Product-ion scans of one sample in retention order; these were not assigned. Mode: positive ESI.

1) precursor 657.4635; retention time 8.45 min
# ProductMz;Intensity
657.4630;100
655.4198;14
654.7621;6
655.9197;6
654.4506;3
310.2855;3
655.0942;2
619.4113;2
612.4121;2

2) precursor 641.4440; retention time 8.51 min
# ProductMz;Intensity
641.4430;100
639.4651;3
117.0924;3
639.4298;2
638.4348;2
639.3904;2
305.1607;2
175.1354;1
621.4305;1
505.3492;1
639.9199;1
186.1290;1
371.2384;1
233.1805;1
622.4260;1
389.2547;1
99.0817;1

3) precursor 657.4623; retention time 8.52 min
# ProductMz;Intensity
657.4617;100
655.0912;13
655.4377;9
654.7512;6
655.7604;3
654.4560;3
117.0938;3
310.2869;2
654.9400;2

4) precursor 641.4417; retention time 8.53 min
# ProductMz;Intensity
641.4438;100
117.0941;3
639.4230;2
639.4600;2
638.4191;2
305.1585;1
233.1785;1
639.8897;1
186.1251;1
429.2837;1
389.2536;1
157.1241;1
175.1369;1
563.3759;1
505.3475;1
447.2932;1
638.9326;1
390.2583;1

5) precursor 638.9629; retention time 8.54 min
# ProductMz;Intensity
637.4505;100
175.1357;97
447.2995;96
635.5018;91
117.0926;90
233.1776;78
389.2535;72
637.3997;70
636.4898;69
635.4472;68
505.3365;49
448.3019;46
636.3652;44
636.4402;41
186.1254;38
621.4154;37
331.2145;37
506.3483;34

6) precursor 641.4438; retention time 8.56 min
# ProductMz;Intensity
641.4429;100
117.0927;1
505.3412;1
389.2531;1
639.4430;1
175.1348;1
621.4291;1
186.1291;1
447.3000;1
564.3850;1
563.3838;1
638.4466;1
305.1636;1

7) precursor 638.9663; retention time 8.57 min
# ProductMz;Intensity
117.0931;100
637.4406;76
175.1353;55
505.3412;53
389.2534;52
447.2986;51
635.4955;50
636.4404;39
186.1281;38
313.2012;37
563.3869;32
429.2916;27
635.4063;26
331.2154;24
390.2585;24
371.2458;21
621.4359;20
622.4329;19

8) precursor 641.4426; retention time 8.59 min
# ProductMz;Intensity
641.4421;100
117.0931;1
563.3792;1
621.4335;1
505.3435;1
175.1351;1
447.3003;1
331.2112;1
389.2558;1
638.4364;1
639.4570;1
639.4259;1

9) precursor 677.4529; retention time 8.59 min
# ProductMz;Intensity
677.4525;100
641.4449;44
641.9455;30
365.1392;25
642.4424;13
675.5030;11
337.1094;10
366.1443;7
642.9393;5
674.4448;5
675.4269;3
674.1066;3
338.1158;3
131.0724;2
175.1368;2
641.3280;2
389.2622;2
99.0819;2

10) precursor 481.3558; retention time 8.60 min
# ProductMz;Intensity
481.3561;100
85.0319;8
435.2625;5
144.1021;4

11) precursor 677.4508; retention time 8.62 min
# ProductMz;Intensity
677.4519;100
641.4433;56
641.9426;48
365.1403;45
675.5083;28
337.1085;22
366.1398;10
338.1163;9
642.4431;8
674.1019;6
674.7700;5
674.4365;5
131.0725;4
674.5166;4
642.9444;3
675.4016;3
674.3915;3
117.0923;3

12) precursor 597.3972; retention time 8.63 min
# ProductMz;Intensity
597.3956;100
180.1049;10
470.2691;9
595.3553;9
345.1856;7
595.4344;7
574.3895;7
261.1312;6
181.1100;5
471.2737;4
259.1161;4
327.2275;4
594.3991;3
349.2799;3

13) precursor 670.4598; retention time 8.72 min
# ProductMz;Intensity
670.4608;100
667.5049;2
389.2543;2
117.0922;2
667.4086;2
667.4545;2
668.4911;1
666.7570;1
505.3439;1
613.4166;1
233.1815;1
668.4401;1
186.1275;1
640.4335;1
668.9219;1
649.4319;1
390.2504;1

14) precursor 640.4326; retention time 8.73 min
# ProductMz;Intensity
640.4314;100
637.4419;10
638.4493;4
637.5078;3
359.2204;3
590.8850;2
115.0769;2
305.1640;2
117.0915;2
563.3916;2
604.3987;2
638.9225;2
637.8994;2
619.4220;1
175.1330;1
389.2557;1
470.2818;1
637.7153;1

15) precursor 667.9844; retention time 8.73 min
# ProductMz;Intensity
389.2533;100
665.4914;95
524.5085;78
666.4641;77
621.4283;62
665.4327;61
175.1388;56
117.0926;51
563.3804;38
447.3069;37

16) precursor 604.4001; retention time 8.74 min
# ProductMz;Intensity
604.4025;100
601.4091;7
101.0635;6
602.3914;5
120.9679;4
601.0573;3

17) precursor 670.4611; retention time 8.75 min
# ProductMz;Intensity
670.4609;100
117.0927;1
667.5121;1
447.3008;1
175.1354;1
667.4352;1
667.0986;1
668.9348;1
186.1254;1
233.1747;1
621.4258;1
505.3296;1
667.3809;1
389.2579;1
157.1050;1
668.5141;1

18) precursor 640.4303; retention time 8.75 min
# ProductMz;Intensity
640.4334;100
637.4465;14
637.4033;10
638.4269;6
359.2234;4
313.1989;3
638.0722;2
390.8602;2
590.3802;2
447.2971;2
389.2516;2
305.1531;2

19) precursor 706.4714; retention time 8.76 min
# ProductMz;Intensity
706.4742;100
670.4629;41
670.9628;37
671.4625;14
365.1396;12
542.4421;7
703.4714;4
671.9700;4
226.9530;4
644.0217;4
704.4810;3
541.4708;3
131.0723;3
703.7875;3
670.3916;3
366.1407;2
184.0758;2
543.4461;2

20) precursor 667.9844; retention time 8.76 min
# ProductMz;Intensity
524.5074;100
117.0934;69
447.2971;59
389.2534;49
175.1343;47
525.5195;47
665.4454;44
563.3779;42
186.1289;39
621.4225;33
371.2419;32
666.4374;31
505.3329;31
665.4971;29
448.2982;27
666.4841;26
157.1025;26
664.4414;20

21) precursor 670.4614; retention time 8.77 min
# ProductMz;Intensity
670.4623;100
389.2543;1
117.0923;1
447.2947;1
175.1356;1
233.1785;1
667.5157;1
563.3793;1
186.1274;1
505.3390;1
668.9396;1
667.4324;1
331.2162;1
621.4272;1

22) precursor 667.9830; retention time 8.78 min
# ProductMz;Intensity
524.5098;100
117.0920;47
389.2531;41
525.5090;38
563.3859;37
175.1372;32
447.2926;30
186.1264;26
665.4326;24
665.4957;24
331.2117;23
621.4216;22
505.3392;20
666.4333;17
157.1250;14
313.2036;14
255.1600;14
233.1808;13

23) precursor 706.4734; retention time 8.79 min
# ProductMz;Intensity
706.4736;100
670.4621;57
670.9628;38
671.4654;16
365.1389;11
671.9665;6
366.1441;4
644.0125;4
670.8890;3
641.4276;3
703.4514;3
131.0701;3
541.4750;3
184.0753;2
703.7813;2
704.4518;2

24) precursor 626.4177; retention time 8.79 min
# ProductMz;Intensity
626.4182;100
623.0358;88
624.0380;23
541.0140;10
603.9185;7
603.4202;6
624.7321;5
491.3101;4
623.4001;3
87.0428;3
478.9897;3

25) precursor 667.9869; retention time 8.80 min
# ProductMz;Intensity
524.5101;100
117.0933;86
447.2992;66
525.5137;57
389.2558;51
505.3417;47
563.3809;46
175.1344;41
621.4202;40
233.1776;36
665.4976;33
313.2015;31
157.1068;24
186.1293;23
664.4402;22
506.3480;19
331.2126;17
81.0321;17

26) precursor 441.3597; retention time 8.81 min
# ProductMz;Intensity
441.3614;100

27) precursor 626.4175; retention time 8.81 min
# ProductMz;Intensity
626.4179;100
623.0368;89
624.0391;23
541.0214;7
623.3721;7
624.7351;6
603.4222;5
622.0308;5
624.3672;5
87.0440;4

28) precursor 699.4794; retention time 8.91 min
# ProductMz;Intensity
699.4791;100
697.4611;5
226.9535;4
349.1880;3
670.4549;3
389.2560;3
669.9498;3
697.9633;3
117.0924;3
669.4415;2
148.0063;2
337.1066;2
670.9623;2
696.4335;2
306.2840;2
186.1279;2
696.7644;2
696.1033;2

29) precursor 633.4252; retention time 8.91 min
# ProductMz;Intensity
633.4225;100
631.4305;13
226.9547;8
630.4143;8
494.4973;4
630.4662;4
631.3501;3
158.9670;3
331.1110;3
390.8658;3

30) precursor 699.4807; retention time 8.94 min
# ProductMz;Intensity
699.4796;100
697.4700;2
117.0938;2
175.1368;1
337.1083;1
563.3804;1
670.4586;1
696.4563;1
669.4552;1
505.3343;1
226.9566;1
349.1809;1
447.2986;1
697.9747;1
331.2121;1
389.2537;1
683.9382;1
669.9501;1

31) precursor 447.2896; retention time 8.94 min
# ProductMz;Intensity
447.2883;100
188.0471;17
445.2377;11
444.3459;8
189.0529;6
389.1745;5
311.1629;5

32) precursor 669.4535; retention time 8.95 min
# ProductMz;Intensity
669.4509;100
525.5065;6
667.5126;4
666.4382;4
667.4760;3
666.5012;3
439.3347;3
667.4280;3
411.3477;2
115.0761;2
633.4250;2
524.5063;2
667.0784;2
117.0915;2
637.4435;2
229.1607;1
667.9503;1
233.0831;1

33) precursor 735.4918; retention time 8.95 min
# ProductMz;Intensity
735.4914;100
699.9847;29
699.4779;28
700.4774;10
733.5499;8
733.4788;6
700.9783;5
337.1060;4
732.8046;3
732.4505;3
732.1287;2
732.5176;2
701.4890;2
447.2985;2
733.1378;2
699.8839;2
117.0951;1
131.0738;1

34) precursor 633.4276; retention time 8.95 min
# ProductMz;Intensity
633.4239;100
631.4272;20
226.9542;12
494.4994;12
158.9663;8
630.4352;7
631.3463;6
629.7254;5
101.0619;5
357.2036;4
630.0833;4
495.5021;4
603.4165;4

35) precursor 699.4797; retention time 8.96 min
# ProductMz;Intensity
699.4805;100
117.0915;1
175.1347;1
389.2524;1
505.3379;1
233.1759;1
313.1987;1
563.3877;1
447.2980;1
157.1018;1
679.4620;1

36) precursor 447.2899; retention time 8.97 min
# ProductMz;Intensity
447.2902;100
188.0467;14
189.0559;9
445.2387;7
243.1008;7
389.1706;5
444.3373;5
259.0371;4

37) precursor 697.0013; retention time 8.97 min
# ProductMz;Intensity
695.4334;100
175.1358;95
117.0920;77
389.2545;72
694.4464;60
447.2937;54
505.3357;52
233.1770;52
313.2025;48
563.3765;46
621.4190;42
679.4611;42
693.4482;39
186.1243;28
694.9484;28
506.3500;26
157.1218;23
694.3871;23

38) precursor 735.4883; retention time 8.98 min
# ProductMz;Intensity
735.4913;100
699.4775;44
699.9822;44
700.4858;14
733.5035;3
700.9880;3
733.5446;2
131.0704;2
403.2404;2
699.8644;2
732.2911;2
732.4277;2
732.4766;1
117.0923;1
701.4919;1
699.9075;1

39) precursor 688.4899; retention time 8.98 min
# ProductMz;Intensity
686.4525;100
447.2946;94
117.0927;74
505.3331;71
686.9602;62
175.1342;56
389.2554;49
563.3751;47
672.9399;43
679.4661;36
621.4149;36
99.0817;35
564.3853;34
685.4305;33
655.4343;32
157.1235;26
506.3549;25
233.1767;25

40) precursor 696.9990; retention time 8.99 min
# ProductMz;Intensity
117.0912;100
447.2949;80
389.2549;66
175.1341;60
505.3343;57
313.2017;45
233.1756;44
621.4194;42
563.3751;40
186.1252;39
693.4518;35
679.4601;33
506.3401;29
680.4664;29
695.4332;28
695.4646;27
331.2118;25
694.4518;22

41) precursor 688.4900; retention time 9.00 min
# ProductMz;Intensity
686.4581;100
117.0919;98
389.2536;71
686.9605;68
679.4601;59
447.2924;54
505.3348;54
175.1330;48
563.3757;44
621.4196;37
233.1764;28
429.2853;27
685.4838;27
688.4984;27
564.3807;26
157.1241;25
331.2096;25
371.2394;25

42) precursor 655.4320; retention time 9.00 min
# ProductMz;Intensity
655.4355;100
337.1088;20
338.1096;15
653.4351;7
632.4278;6
339.1125;5
632.9361;5
652.4193;4
311.2932;3
305.1559;3
652.9307;2
203.1305;2
619.4341;2
621.4271;2
504.3276;1
653.3472;1

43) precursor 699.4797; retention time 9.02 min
# ProductMz;Intensity
699.4802;100
447.2960;1
505.3358;1
389.2537;1
117.0927;1
679.4612;1
563.3768;1
621.4191;1
175.1339;1
157.1074;1

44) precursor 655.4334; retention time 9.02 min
# ProductMz;Intensity
655.4354;100
337.1068;24
338.1106;23
339.1152;7
653.4457;7
652.4370;5
632.9337;3
639.4142;3
87.0455;3
632.4429;2
603.4113;2
633.4360;2
447.2982;2
652.9349;2

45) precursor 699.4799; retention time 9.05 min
# ProductMz;Intensity
699.4797;100
447.2971;2
389.2538;1
117.0928;1
563.3768;1
505.3365;1
175.1345;1
621.4172;1
679.4611;1
331.2124;1
233.1766;1

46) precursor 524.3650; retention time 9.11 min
# ProductMz;Intensity
524.3636;100
90.9779;3
322.8609;3

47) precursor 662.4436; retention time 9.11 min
# ProductMz;Intensity
662.4435;100
599.4285;16
659.5032;10
659.4437;7
660.4341;7
660.3970;5
337.1030;5
659.7386;5
365.1363;4
659.0956;4
660.5580;4
322.8645;4

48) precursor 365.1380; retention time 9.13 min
# ProductMz;Intensity
365.1381;100
90.9774;19
158.9664;14
243.1017;7
362.3470;4
226.9574;4

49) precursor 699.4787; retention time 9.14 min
# ProductMz;Intensity
699.4777;100
697.4613;6
560.5034;5
697.9562;5
337.1043;4
658.4800;4
226.9533;3
578.5135;2
641.4200;2
561.5043;2
447.2965;1
696.9713;1
348.2959;1
166.0912;1
389.2453;1
696.4505;1
117.0914;1
678.7703;1

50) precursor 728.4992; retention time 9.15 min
# ProductMz;Intensity
728.5004;100
725.4982;7
725.8346;7
726.1672;4
726.5004;2
726.8365;2
724.9727;1
117.0918;1
389.2527;1
447.2936;1
505.3340;1
175.1336;1
599.4252;1
698.9736;1
233.1801;1
337.1063;1
679.4669;1
726.4217;1

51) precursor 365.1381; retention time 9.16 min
# ProductMz;Intensity
365.1383;100
90.9760;16
158.9653;15
243.1032;9
226.9539;8

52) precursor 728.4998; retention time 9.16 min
# ProductMz;Intensity
728.5005;100
725.8340;4
725.4977;4
726.1675;3
726.5018;2
117.0918;1
563.3759;1
505.3341;1
447.2973;1
621.4162;1
389.2485;1
599.4290;1
679.4659;1

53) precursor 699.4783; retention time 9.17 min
# ProductMz;Intensity
699.4791;100
560.5036;14
658.4798;11
697.9557;9
697.4746;9
226.9540;7
337.1044;5
365.1349;5
696.4829;4
678.7811;4
561.5134;4
641.4117;3
133.0864;3
348.3023;3
117.0923;3
659.4879;3

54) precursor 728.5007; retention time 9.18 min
# ProductMz;Intensity
728.4998;100
725.4995;3
726.1678;2
725.8325;2
726.5000;1
447.2947;1
505.3362;1
563.3810;1
175.1343;1
389.2522;1
599.4319;1
679.4609;1
117.0917;1
157.1053;1
724.9705;1
621.4175;1

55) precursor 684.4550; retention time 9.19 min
# ProductMz;Intensity
684.4547;100
661.4484;4
680.9470;4
661.9494;4
540.5278;3
681.4479;3
662.4564;3
665.6719;2
337.1068;2
664.9335;2
365.1362;2
366.1443;2
665.4210;2
682.5273;2
665.1828;1
539.5195;1
367.1412;1
226.9510;1

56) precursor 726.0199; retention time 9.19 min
# ProductMz;Intensity
117.0919;100
447.2934;86
389.2519;76
724.4672;75
723.5021;73
157.1052;59
723.3892;57
723.1386;49
563.3740;49
621.4201;48
175.1351;46
505.3399;45
186.1260;44
599.4324;44
679.4584;40
233.1756;40
680.4625;27
621.3257;27

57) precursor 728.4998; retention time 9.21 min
# ProductMz;Intensity
728.4994;100
725.8325;2
725.4991;1
389.2517;1
505.3356;1
117.0923;1
447.2954;1
726.1674;1
726.4962;1
175.1335;1
621.4190;1
337.1060;1
679.4605;1
186.1253;1
563.3778;1

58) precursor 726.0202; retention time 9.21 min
# ProductMz;Intensity
723.5044;100
337.1060;86
447.2955;82
389.2524;82
505.3371;73
117.0909;70
175.1346;66
563.3769;60
679.4612;59
621.4194;53
723.3943;51
724.4788;46
157.1040;36
157.1245;35
331.2129;34
724.4033;32
186.1259;30
564.3761;28

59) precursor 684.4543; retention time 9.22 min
# ProductMz;Intensity
684.4533;100
540.5287;9
681.4423;9
680.9425;6
539.5243;5
366.1381;5
665.1851;4
365.1380;4
661.4585;3
665.6740;3
337.1065;3
661.9539;3
338.1061;3
665.4292;3
117.0913;2
664.9225;2
236.2394;2
682.5391;2

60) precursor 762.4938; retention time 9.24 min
# ProductMz;Intensity
728.5007;100
729.0010;83
729.5038;40
730.0029;14
337.1055;9
727.4902;4
730.5017;4
727.9971;4

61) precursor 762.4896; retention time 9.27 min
# ProductMz;Intensity
728.4981;100
729.0013;82
729.5027;43
730.0046;16
727.4894;14
727.9925;13
730.5004;8
337.1065;6
759.0105;6
759.5681;5

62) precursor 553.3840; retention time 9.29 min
# ProductMz;Intensity
553.3857;100
550.6343;6
226.9537;4
495.3061;4
551.3441;3
158.9672;2
550.3871;2
81.0717;2

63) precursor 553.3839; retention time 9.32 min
# ProductMz;Intensity
553.3846;100
550.6307;4
551.6351;3
322.8715;1
226.9502;1

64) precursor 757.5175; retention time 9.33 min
# ProductMz;Intensity
757.5214;100
754.5046;7
728.4998;5
755.5091;4
729.0018;3
727.4953;3
447.2943;2
226.9535;2
117.0911;2
621.4171;1
389.2498;1
563.3817;1
313.2037;1
753.9833;1
216.9267;1
186.1240;1
365.1328;1
755.9664;1

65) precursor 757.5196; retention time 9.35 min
# ProductMz;Intensity
757.5197;100
754.5106;2
755.5104;1
117.0910;1
447.2890;1
186.1241;1
389.2505;1
505.3297;1
175.1341;1
563.3737;1
727.4971;1
737.4924;1
679.4553;1

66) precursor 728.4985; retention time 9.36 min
# ProductMz;Intensity
728.4989;100
725.8328;51
725.4987;43
726.1678;36
726.4979;22
726.8317;6
726.9861;4
726.4284;3
337.1022;3
663.4522;2
725.4172;2
447.2945;2
725.1170;2
157.1035;2
389.2524;2
117.0927;2
724.7885;2
726.6636;2

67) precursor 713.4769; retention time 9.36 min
# ProductMz;Intensity
713.4747;100
690.4767;3
710.1198;3
690.9721;3
710.4566;3
710.7783;2
711.4721;2
691.4789;2
643.4293;2
644.4336;1
117.0925;1
563.3766;1
337.1028;1
670.4946;1
680.1943;1
400.2114;1
701.6917;1
692.5558;1

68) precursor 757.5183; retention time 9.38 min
# ProductMz;Intensity
757.5200;100
447.2956;1
505.3359;1
389.2513;1
621.4203;1
186.1264;1
175.1345;1
117.0924;1
563.3806;1
233.1762;1
754.4932;1

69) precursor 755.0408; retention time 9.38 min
# ProductMz;Intensity
751.8196;100
389.2549;76
447.2940;75
751.4865;67
117.0922;64
186.1242;59
752.4835;57
752.1451;55
563.3772;55
175.1351;54
621.4197;51
505.3368;42
679.4581;34
753.4781;28
564.3831;28
233.1772;28
737.5087;27
331.2072;27

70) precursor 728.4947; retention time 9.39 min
# ProductMz;Intensity
725.8339;100
725.4996;90
728.4979;78
726.1693;53
726.5022;38
726.8364;14
337.1108;5
726.9831;4
568.4901;3
725.9851;3
726.0582;3

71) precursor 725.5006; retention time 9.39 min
# ProductMz;Intensity
725.4977;100
722.4678;33
723.3934;18
722.8066;15
722.1312;14
723.4958;13
723.1409;10
409.2681;6
690.4341;5
690.7008;5
621.4266;5
117.0922;5
723.9668;4
723.7041;4
175.1322;4
505.3365;4
389.2575;3
667.3290;3

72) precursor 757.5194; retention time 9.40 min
# ProductMz;Intensity
757.5197;100
447.2930;1
505.3365;1
389.2516;1
563.3799;1
117.0919;1
621.4183;1
679.4622;1
175.1339;1
186.1252;1
331.2109;1

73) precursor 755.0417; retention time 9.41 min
# ProductMz;Intensity
505.3355;100
447.2936;88
186.1248;76
563.3745;74
175.1339;68
621.4178;64
751.8268;61
679.4595;60
737.5074;59
157.1051;59
389.2537;58
117.0915;50
233.1778;49
751.4845;48
752.1588;42
313.2004;41
564.3792;40
752.4925;35

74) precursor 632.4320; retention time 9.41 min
# ProductMz;Intensity
632.4294;100
629.7407;68
629.4075;58
630.0762;47
226.9539;35
630.4153;19
158.9660;16
630.7346;10
520.7692;5
337.1077;5

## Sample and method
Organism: Homo sapiens
Instrument: impact
Material: Stool
Method: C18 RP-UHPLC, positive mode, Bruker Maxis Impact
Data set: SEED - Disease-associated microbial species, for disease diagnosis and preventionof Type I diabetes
